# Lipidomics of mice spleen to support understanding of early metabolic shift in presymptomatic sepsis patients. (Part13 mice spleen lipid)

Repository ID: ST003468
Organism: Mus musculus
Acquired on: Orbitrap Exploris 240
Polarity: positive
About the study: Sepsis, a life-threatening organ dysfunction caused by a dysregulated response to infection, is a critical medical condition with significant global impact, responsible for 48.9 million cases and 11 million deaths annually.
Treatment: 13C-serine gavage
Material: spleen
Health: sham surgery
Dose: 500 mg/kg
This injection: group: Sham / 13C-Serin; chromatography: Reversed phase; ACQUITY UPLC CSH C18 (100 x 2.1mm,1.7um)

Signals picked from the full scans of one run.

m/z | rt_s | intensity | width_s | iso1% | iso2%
645.466 | 127 | 4.6e5 | 4 | 63 | -
238.099 | 127 | 4.1e5 | 49 | - | -
372.347 | 128 | 3.6e5 | 4 | - | -
892.440 | 128 | 3.0e5 | 3 | - | -
623.453 | 129 | 3.8e5 | 5 | 61 | -
690.141 | 129 | 3.2e5 | 4 | - | -
480.157 | 129 | 3.1e5 | 10 | - | -
690.533 | 129 | 3.4e6 | 7 | - | -
678.470 | 129 | 3.2e5 | 6 | 43 | -
707.503 | 130 | 3.6e6 | 7 | 39 | 12
626.484 | 130 | 9.8e5 | 5 | 39 | 9
425.223 | 130 | 4.3e5 | 9 | 26 | -
408.368 | 130 | 4.1e5 | 5 | 30 | -
331.227 | 130 | 3.4e5 | 4 | - | -
685.578 | 131 | 3.3e6 | 6 | - | -
713.512 | 131 | 2.9e6 | 4 | 41 | 11
313.274 | 131 | 2.2e6 | 5 | 21 | -
735.485 | 131 | 1.7e6 | 3 | 42 | 36
331.284 | 131 | 1.6e6 | 5 | 24 | -
714.473 | 131 | 1.6e6 | 5 | 44 | -
685.521 | 131 | 1.5e6 | 5 | 30 | 8
683.544 | 131 | 1.5e6 | 4 | 23 | -
762.504 | 131 | 1.3e6 | 3 | 32 | -
1037.772 | 131 | 1.2e6 | 3 | 64 | -
680.535 | 131 | 8.6e5 | 3 | 94 | -
797.476 | 131 | 8.4e5 | 5 | 55 | 13
712.515 | 131 | 7.1e5 | 3 | - | -
729.536 | 131 | 6.5e5 | 5 | 58 | -
704.585 | 131 | 6.5e5 | 5 | 38 | -
371.240 | 131 | 6.5e5 | 5 | 17 | -
399.259 | 131 | 6.0e5 | 5 | 40 | -
729.486 | 131 | 5.4e5 | 3 | 43 | -
769.472 | 131 | 5.3e5 | 4 | - | -
685.030 | 131 | 5.0e5 | 3 | - | -
798.426 | 131 | 4.8e5 | 5 | 52 | -
369.240 | 131 | 4.3e5 | 4 | 21 | -
401.247 | 131 | 3.6e5 | 7 | - | -
706.990 | 131 | 3.2e5 | 3 | - | -
432.226 | 131 | 3.2e5 | 4 | - | -
706.507 | 131 | 7.9e5 | 7 | - | -
499.189 | 131 | 6.1e5 | 7 | 23 | -
712.590 | 131 | 3.5e5 | 5 | - | -
709.541 | 131 | 3.4e5 | 6 | - | -
651.536 | 131 | 3.4e5 | 6 | 49 | -
447.099 | 132 | 1.0e6 | 5 | 46 | 25
601.440 | 132 | 3.3e5 | 4 | 65 | -
367.227 | 133 | 1.6e6 | 4 | 29 | -
614.143 | 133 | 1.3e6 | 4 | 49 | 35
597.116 | 133 | 7.4e5 | 4 | 55 | 41
483.226 | 133 | 7.0e5 | 8 | - | -
389.209 | 133 | 3.4e5 | 4 | 29 | -
579.427 | 133 | 3.3e5 | 5 | 90 | -
228.196 | 134 | 1.8e6 | 3 | 18 | -
714.606 | 134 | 1.7e6 | 4 | 39 | -
582.458 | 134 | 1.3e6 | 4 | 33 | 10
408.308 | 134 | 1.3e6 | 4 | 31 | -
424.283 | 134 | 4.8e5 | 3 | - | -
728.624 | 134 | 4.3e5 | 5 | 43 | -
250.178 | 134 | 4.2e5 | 5 | - | -
226.180 | 134 | 3.6e5 | 4 | - | -
211.169 | 134 | 3.0e5 | 3 | - | -
540.124 | 134 | 2.3e6 | 7 | 46 | 34
431.384 | 134 | 2.1e6 | 3 | 28 | -
476.217 | 134 | 2.1e6 | 3 | 35 | 21
742.637 | 134 | 1.7e6 | 3 | 43 | 12
448.185 | 134 | 1.4e6 | 5 | 38 | 30
459.416 | 134 | 1.3e6 | 3 | 29 | -
505.087 | 134 | 1.0e6 | 5 | 41 | 29
445.400 | 134 | 7.7e5 | 3 | 21 | -
375.095 | 134 | 6.2e5 | 5 | 18 | -
579.106 | 134 | 4.1e5 | 5 | 48 | 27
713.611 | 134 | 4.0e5 | 3 | - | -
412.285 | 134 | 3.6e5 | 3 | - | -
431.159 | 134 | 3.2e5 | 4 | 38 | -
741.640 | 134 | 3.0e5 | 4 | - | -
778.673 | 135 | 4.3e5 | 3 | - | -
347.316 | 135 | 4.2e5 | 3 | - | -
690.141 | 136 | 1.7e6 | 5 | 67 | 55
523.097 | 136 | 1.6e6 | 7 | 53 | 36
718.172 | 136 | 7.5e5 | 3 | 73 | 56
557.414 | 136 | 4.6e5 | 4 | 81 | -
442.390 | 136 | 3.4e5 | 5 | 37 | -
568.156 | 136 | 8.8e5 | 5 | 47 | 39
561.054 | 136 | 3.3e5 | 5 | 45 | 44
538.431 | 137 | 1.1e6 | 4 | 33 | -
652.499 | 137 | 3.6e5 | 5 | 52 | -
409.231 | 138 | 6.3e5 | 5 | 32 | -
510.392 | 138 | 4.3e5 | 7 | 28 | -
532.355 | 138 | 3.2e5 | 3 | 39 | -
538.388 | 139 | 5.1e5 | 6 | 39 | -
446.121 | 140 | 3.3e5 | 5 | - | -
608.473 | 140 | 4.1e5 | 4 | 37 | -
725.278 | 140 | 3.1e5 | 5 | 51 | 36
466.329 | 141 | 1.0e6 | 5 | 25 | 5
494.405 | 141 | 7.8e5 | 4 | 29 | -
874.484 | 141 | 4.1e5 | 4 | 65 | 43
519.139 | 142 | 2.1e6 | 5 | 48 | 30
424.415 | 142 | 2.0e6 | 4 | 30 | 4
554.442 | 142 | 1.2e6 | 4 | 35 | 12
463.131 | 142 | 8.9e5 | 6 | 35 | 23
